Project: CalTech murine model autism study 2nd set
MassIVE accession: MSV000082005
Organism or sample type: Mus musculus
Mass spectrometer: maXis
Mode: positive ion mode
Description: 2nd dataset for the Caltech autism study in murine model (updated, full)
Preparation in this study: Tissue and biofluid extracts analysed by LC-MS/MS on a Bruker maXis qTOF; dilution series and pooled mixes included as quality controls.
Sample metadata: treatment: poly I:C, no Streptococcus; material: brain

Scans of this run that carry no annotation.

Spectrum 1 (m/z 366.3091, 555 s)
strong (>30%): 264.2702 184.0734
medium (5-30%): 357.8082 357.3042 284.2888 265.2698 185.0757 86.0949
weak (<5%): 341.2552 308.2469 285.3006 200.1063 155.1413 124.9977

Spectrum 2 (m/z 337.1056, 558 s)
strong (>30%): 337.1039
medium (5-30%): 335.2297 335.1585 329.9247 321.3319 319.2531 298.3113 296.8924 295.2340 294.2728 177.1691 171.0243 169.0179 109.1009

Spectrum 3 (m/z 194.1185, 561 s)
strong (>30%): 194.1209 135.0471
medium (5-30%): 177.0884 154.9655 135.0924 118.9417

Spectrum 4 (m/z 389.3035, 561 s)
strong (>30%): 389.3067 387.1910
medium (5-30%): 367.2076 363.0984 359.7997 359.1409 357.6616 331.2619 330.8195 314.1911 284.2975 284.1381 129.0545 80.9370

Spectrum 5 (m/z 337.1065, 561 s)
strong (>30%): 335.2147 333.8429 303.3065 293.8798 273.2661 198.1865 164.0853 135.1146 111.1142 107.0884 89.0513
medium (5-30%): 335.0941

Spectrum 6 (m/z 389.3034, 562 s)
strong (>30%): 387.2842 387.2037 274.1796 162.1301
medium (5-30%): 387.1454 370.3362 363.8130 338.7658 333.8076 323.8220 225.0459 215.9605 199.9390 123.0436

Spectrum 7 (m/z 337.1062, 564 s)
strong (>30%): 337.1089
medium (5-30%): 335.2974 335.2425 335.2172 299.8100 279.1914 271.1284 189.0513 162.9065 144.0922 123.1158

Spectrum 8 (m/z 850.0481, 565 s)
strong (>30%): 808.0024 305.9806
medium (5-30%): 850.0568 836.5048 832.9848 809.0043 762.5973 735.5836 675.9891 563.9745 306.9852 284.0322 184.0746 83.0880

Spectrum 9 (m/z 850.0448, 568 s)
strong (>30%): 850.0410 809.0001 808.0066 305.9845 184.0739
medium (5-30%): 846.5667 806.8766 695.9972 656.5978 651.5325 377.2724 245.9373 217.1049 86.0976

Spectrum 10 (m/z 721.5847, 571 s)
strong (>30%): 184.0747
medium (5-30%): 721.5817 718.5617 577.5153 185.0784
weak (<5%): 719.5905 719.5422 579.5267 578.5240

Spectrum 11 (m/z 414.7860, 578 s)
strong (>30%): 403.7760 403.2756 184.0746 86.0967
medium (5-30%): 412.8066 412.4073 404.2693 394.2737 392.1562 316.8698 300.1558 222.0834 200.0197 124.9998

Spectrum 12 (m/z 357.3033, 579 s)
strong (>30%): 357.3023 184.0738
medium (5-30%): 355.2758 285.2964 265.2746 264.2715 219.2189 205.0681 179.1444 136.0328 124.9986 115.9700 95.0911 86.1011

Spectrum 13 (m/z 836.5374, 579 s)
strong (>30%): 836.5354 695.5031 652.5381 651.5355
medium (5-30%): 696.5065 653.5406 341.3070 184.0746 131.0859
weak (<5%): 697.5067 385.2798 145.1022 133.1008 119.0871

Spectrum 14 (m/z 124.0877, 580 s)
strong (>30%): 124.0864
medium (5-30%): 115.9667

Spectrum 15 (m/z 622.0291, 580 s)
strong (>30%): 622.0273
medium (5-30%): 619.3688 540.0027 477.9896
weak (<5%): 620.3803 619.4229 618.4101 455.9969 440.2589 415.9718 393.9720 360.8044 352.0243 329.9656

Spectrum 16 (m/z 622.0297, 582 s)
strong (>30%): 622.0282
medium (5-30%): 620.3740 619.3734 558.0098 540.0050 311.9530 87.0441
weak (<5%): 395.9564 351.9616 333.9526 265.9445 245.9361 241.9432 204.9737

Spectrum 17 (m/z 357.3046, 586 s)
strong (>30%): 184.0767
medium (5-30%): 355.2775 351.7886 315.2188 284.2979 267.2805 266.2880 265.2727 229.9068 185.0768 150.9538 99.1176 95.0845 93.0678

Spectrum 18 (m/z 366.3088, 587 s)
strong (>30%): 264.2714 184.0740
medium (5-30%): 358.3092 357.8003 357.3022 265.2753
weak (<5%): 341.1132 322.2585 264.9646 224.1801 185.0730 184.2354 124.9993 123.1011

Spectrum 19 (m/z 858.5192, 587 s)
strong (>30%): 858.5223 207.9987
medium (5-30%): 856.5732 855.5535 855.4762 675.5248 674.5218 673.5063 652.5435 651.5293 441.2901 305.9781 184.0775 120.9683

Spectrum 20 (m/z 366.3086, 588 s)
strong (>30%): 357.3023 264.2718 184.0743
medium (5-30%): 357.8051 336.7777 301.2449 265.2721 196.1403 185.0829 124.9952
weak (<5%): 322.2706 287.2244 203.1213 184.0140

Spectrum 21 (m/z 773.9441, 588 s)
strong (>30%): 637.5532 366.1407 292.1056 264.2714 204.0880 186.0768 184.0741
medium (5-30%): 694.0129 633.5960 629.5601 548.5452 144.0674 138.0520 126.0548

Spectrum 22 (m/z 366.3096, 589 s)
strong (>30%): 264.2697 184.0734
medium (5-30%): 358.3060 357.2996 284.3009 265.2702 184.0278 125.0018 87.0987
weak (<5%): 366.3120 282.2669 98.9811 97.0975 95.0858

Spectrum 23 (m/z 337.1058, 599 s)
strong (>30%): 337.1054
medium (5-30%): 335.2190 231.9546 222.2315 220.9053 211.1841 205.0226 192.9660 172.0218 131.0876

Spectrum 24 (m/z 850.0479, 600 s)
strong (>30%): 850.0459 809.0037 808.0023
medium (5-30%): 846.5567 836.5179 832.5958 832.4708 695.5248 675.9858 307.9779 305.9798 254.9727 184.0715 144.0715

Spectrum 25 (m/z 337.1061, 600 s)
strong (>30%): 337.1086
medium (5-30%): 335.1265 335.0917 321.2430 307.2984 277.1790 273.2151 221.1234 81.0675
weak (<5%): 335.2113 327.9169 297.2249 296.3000 107.0828

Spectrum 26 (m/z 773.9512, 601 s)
strong (>30%): 264.2697 204.0870 184.0755
medium (5-30%): 770.5652 633.5893 629.5398 385.2747 366.1418 292.1035 282.2831 274.0888 186.0773 144.0648 125.0005

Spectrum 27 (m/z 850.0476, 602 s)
strong (>30%): 850.0560 809.0077 808.0033 184.0755
medium (5-30%): 847.5397 832.5870 807.8889 807.4750 797.2886 675.9830 655.9788 583.9818 563.9720 246.9223

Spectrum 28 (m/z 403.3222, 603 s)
strong (>30%): 403.3204
medium (5-30%): 353.8444 143.0157 133.0942
weak (<5%): 397.8083 201.0066 194.9361 189.0061 184.0701 98.0681

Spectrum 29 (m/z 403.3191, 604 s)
strong (>30%): 403.3203
medium (5-30%): 401.2591 401.2126 381.2329 233.0379 187.0812 123.1158 120.0200

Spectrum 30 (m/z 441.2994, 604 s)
strong (>30%): 441.2951
medium (5-30%): 439.3499 439.0938 340.3448 339.1843 311.2914 299.9449 192.9343 187.0062 185.0807 184.0787 165.0036 163.0332 125.0010

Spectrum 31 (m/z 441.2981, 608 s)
strong (>30%): 441.2972
medium (5-30%): 418.7678 403.3157 398.7283 395.1596 357.2021 299.2488 273.9377 271.1481 197.0427 190.9995 184.0769 177.0045 104.0668

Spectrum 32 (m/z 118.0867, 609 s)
strong (>30%): 118.0865
weak (<5%): 94.9390

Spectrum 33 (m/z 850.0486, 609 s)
strong (>30%): 850.0458 807.9966 184.0726
medium (5-30%): 846.5848 846.4426 832.4446 808.9984 675.9864 649.5081 451.9509 366.1308 305.9803 305.9364 195.0030

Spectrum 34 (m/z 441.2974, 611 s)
strong (>30%): 441.3030
medium (5-30%): 421.3049 419.1693 389.6743 367.2128 339.1837 268.2693 225.0451 186.9785 178.0383 133.1018 124.0605 90.9761 80.9441

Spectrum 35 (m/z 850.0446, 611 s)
strong (>30%): 808.0001 184.0750
medium (5-30%): 850.0488 808.9935 125.0013
weak (<5%): 832.4482 807.9254 762.5896 649.5166 305.9786 185.0799 159.1149 117.0716

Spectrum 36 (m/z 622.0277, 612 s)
strong (>30%): 622.0293
medium (5-30%): 619.3660 558.0141
weak (<5%): 620.3874 601.9990 541.0212 539.9913 457.9853 455.9881 333.9474 290.9295 289.9484 192.1258 164.0198

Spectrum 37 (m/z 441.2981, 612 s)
strong (>30%): 441.2935
medium (5-30%): 437.1064 425.3104 421.7770 350.8620 323.1315 211.0269 203.0232 183.0661 176.9856 140.9819 117.0909 97.1043 96.8876

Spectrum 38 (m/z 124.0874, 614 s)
strong (>30%): 124.0874 123.0569
medium (5-30%): 124.1147 124.0600 124.0401 123.9653 123.0944

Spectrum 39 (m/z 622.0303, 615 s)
strong (>30%): 622.0275
medium (5-30%): 619.3650 540.0054 455.9843 269.9355 101.0967
weak (<5%): 620.4021 619.2892 618.4545 393.2341 287.9463 267.9531 215.9187 85.1046

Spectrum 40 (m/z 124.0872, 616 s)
strong (>30%): 124.0866
medium (5-30%): 83.0610

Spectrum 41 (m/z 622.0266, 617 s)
strong (>30%): 622.0293
medium (5-30%): 619.3734 393.9715 245.9361
weak (<5%): 618.9149 558.0080 539.9904 477.9829 455.3666 331.2311 309.9548 247.9341 243.9478 117.0939

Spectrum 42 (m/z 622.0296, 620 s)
strong (>30%): 622.0288
medium (5-30%): 619.3657 245.9333
weak (<5%): 619.4228 557.9789 540.0049 477.9734 352.9537 331.9529 269.9349 267.9436 247.9372 244.9245 204.9771

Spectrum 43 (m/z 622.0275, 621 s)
strong (>30%): 622.0291
medium (5-30%): 619.3672
weak (<5%): 620.3970 620.3536 618.4061 558.0164 540.0399 540.0116 477.9888 416.9507 413.9531 282.2811 269.9384 204.9766

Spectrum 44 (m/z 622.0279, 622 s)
strong (>30%): 622.0300
medium (5-30%): 619.3665 477.9927 455.9962 331.9565
weak (<5%): 620.3637 540.0017 475.9087 393.9726 309.9510 290.9321 269.9403 247.9339 87.0392

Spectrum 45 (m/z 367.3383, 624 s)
strong (>30%): 367.3380 365.1394 264.2708 184.0753
medium (5-30%): 365.1911 357.2976 326.3382 282.3164 243.0987 149.0608 137.1350 121.0998 109.1026 93.0737

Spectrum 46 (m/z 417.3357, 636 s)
strong (>30%): 417.3375
medium (5-30%): 415.7759 404.2655 403.7697 388.2607 386.7661 385.6567 350.1589 211.0733 189.0961 184.0734 149.0158 121.0946 83.0880

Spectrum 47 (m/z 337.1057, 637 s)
strong (>30%): 337.1048
medium (5-30%): 335.2269 319.2939 303.3024 290.8729 225.2183 217.0345 173.0836 133.1011

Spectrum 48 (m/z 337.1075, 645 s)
strong (>30%): 337.1050
medium (5-30%): 335.2233 335.1631 324.7562 301.3156 298.1061 296.1570 281.2342 270.0619 230.8697 161.0587 147.1131 143.1463 83.0814

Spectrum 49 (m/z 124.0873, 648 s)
strong (>30%): 124.0873
medium (5-30%): 83.0609

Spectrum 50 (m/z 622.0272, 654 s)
strong (>30%): 622.0286
medium (5-30%): 620.3731 619.3580 558.0262 540.0087 289.9479 245.9363
weak (<5%): 573.3541 478.9841 475.9868 362.2826 358.1960 210.9230 117.0933

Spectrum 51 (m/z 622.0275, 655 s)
strong (>30%): 622.0301
medium (5-30%): 619.3660 477.9881 393.9622
weak (<5%): 619.2916 558.0261 476.0000 380.2461 331.9515 304.1967 289.9421 287.9498 269.9340 139.1388

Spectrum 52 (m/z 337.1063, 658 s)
strong (>30%): 337.1087
medium (5-30%): 335.2183 335.1449 317.1357 277.1812 274.0983 240.1069 229.1885 191.0731 135.1198 133.0617
weak (<5%): 235.1466 184.8924

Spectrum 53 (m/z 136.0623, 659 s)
strong (>30%): 136.0619
medium (5-30%): 117.9625

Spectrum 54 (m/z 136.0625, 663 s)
strong (>30%): 136.0638
medium (5-30%): 117.9602

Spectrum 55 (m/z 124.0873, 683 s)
strong (>30%): 124.0870
medium (5-30%): 123.9677 123.0557
weak (<5%): 124.0387 123.0913

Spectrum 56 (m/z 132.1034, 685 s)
strong (>30%): 132.1030 121.9672 121.0245 111.0181 101.0126 86.0957
medium (5-30%): 128.0116 123.9645 112.0200 100.0147 97.0096 89.0465 89.0019

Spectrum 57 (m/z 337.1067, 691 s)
strong (>30%): 337.1046
medium (5-30%): 335.2276 335.1560 319.0881 272.8837 215.1047 195.1271 193.0937 157.1230 151.0987 145.0150 126.0938
weak (<5%): 335.1916

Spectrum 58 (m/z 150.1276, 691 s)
strong (>30%): 150.1281
medium (5-30%): 135.1035

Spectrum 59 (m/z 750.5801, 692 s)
strong (>30%): 750.5865
medium (5-30%): 748.5211 610.5282 609.5229 607.5045 385.2734 364.2618 184.0754 146.9826
weak (<5%): 748.5961 697.4680 573.4852 551.5062 386.2739

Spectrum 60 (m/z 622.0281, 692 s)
strong (>30%): 622.0287 619.3683
medium (5-30%): 620.3776 619.4250 540.0071 245.9383
weak (<5%): 619.2848 455.9875 393.9774 369.7716 352.9460 287.9353 244.1720 212.9186
